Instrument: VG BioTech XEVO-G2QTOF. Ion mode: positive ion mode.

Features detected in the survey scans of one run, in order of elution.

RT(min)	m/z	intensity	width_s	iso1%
12.59	231.092	1.8e2	6	-
12.59	198.149	1.7e2	14	-
12.59	504.302	1.3e2	7	-
12.60	226.177	5.1e2	6	-
12.62	607.289	2.4e2	4	-
12.62	413.176	1.4e2	2	-
12.62	138.092	1.3e2	4	-
12.63	143.124	2.5e2	11	-
12.63	111.089	2.4e2	6	-
12.63	103.130	2.4e2	8	-
12.63	121.065	2.1e2	2	-
12.63	335.189	1.8e2	4	-
12.63	526.242	1.6e2	4	-
12.63	527.212	1.3e2	11	-
12.63	528.242	1.3e2	8	-
12.64	112.086	8.2e2	10	-
12.64	526.228	4.8e2	16	-
12.64	182.189	2.2e2	11	-
12.64	277.106	1.4e2	8	-
12.64	429.000	1.3e2	8	-
12.65	121.058	1.3e2	4	-
12.66	202.180	3.6e2	6	-
12.66	212.129	1.8e2	9	-
12.66	608.300	1.8e2	9	-
12.67	607.294	2.0e2	5	-
12.67	70.065	1.5e2	8	-
12.67	337.217	1.3e2	12	-
12.69	121.064	3.1e2	4	-
12.69	365.151	2.8e2	7	-
12.69	111.092	2.0e2	6	-
12.69	334.046	1.3e2	5	-
12.69	385.197	1.3e2	8	-
12.72	365.173	2.6e2	6	-
12.72	136.020	2.6e2	5	-
12.72	351.183	1.9e2	7	-
12.72	541.210	1.7e2	6	-
12.73	158.117	8.6e2	8	-
12.73	231.101	2.5e2	6	-
12.73	765.499	1.4e2	7	-
12.73	139.914	1.3e2	7	-
12.74	124.086	4.8e2	4	-
12.74	527.229	2.7e2	11	-
12.74	381.166	2.2e2	13	-
12.76	507.214	3.3e2	9	-
12.76	532.325	1.4e2	6	-
12.77	121.065	5.2e2	4	-
12.79	148.060	9.7e2	5	-
12.79	130.050	9.7e2	4	-
12.79	354.931	7.7e2	4	-
12.79	163.038	6.7e2	4	-
12.79	94.045	6.7e2	4	-
12.79	116.070	5.4e2	6	-
12.79	224.986	4.9e2	8	-
12.79	113.101	4.7e2	5	-
12.79	110.007	3.1e2	5	-
12.81	115.964	6.3e2	6	-
12.81	109.521	5.4e2	4	-
12.81	114.015	5.2e2	4	-
12.81	89.505	5.1e2	6	-
12.81	132.531	4.3e2	5	-
12.81	153.959	3.0e2	6	-
12.81	92.502	2.8e2	4	-
12.81	113.105	2.6e2	7	-
12.81	89.007	2.1e2	4	-
12.81	497.251	2.1e2	4	-
12.81	739.208	1.9e2	4	-
12.84	195.993	8.8e2	6	-
12.84	99.511	3.5e2	4	-
12.84	179.990	2.2e2	6	-
12.86	169.086	4.8e2	6	-
12.86	140.950	3.1e2	5	-
12.86	137.964	2.7e2	7	-
12.86	130.963	2.0e2	3	-
12.86	171.994	1.5e2	3	-
12.87	178.988	5.6e2	7	-
12.88	126.972	8.2e2	9	-
12.88	165.982	7.1e2	16	-
12.88	149.987	6.1e2	7	-
12.88	166.954	1.9e2	2	-
12.88	193.008	1.6e2	2	-
12.88	127.970	1.4e2	6	-
12.88	102.012	3.8e2	5	-
12.88	183.960	1.9e2	1	-
12.88	108.960	1.9e2	3	-
12.88	151.979	1.8e2	2	-
12.88	150.990	1.6e2	3	-
12.89	140.954	1.8e2	7	-
12.89	174.956	8.5e2	2	-
12.89	172.956	6.0e2	2	-
12.89	167.998	5.8e2	5	-
12.89	176.953	3.9e2	2	-
12.89	186.954	1.5e2	3	-
12.90	125.965	2.4e2	5	-
12.90	154.969	2.0e2	2	-
12.90	169.000	1.4e2	4	-
12.90	284.911	5.4e2	3	-
12.90	166.979	1.9e2	1	-
12.91	242.982	2.0e2	7	-
12.91	146.977	1.7e2	2	-
12.91	286.904	1.6e2	1	-
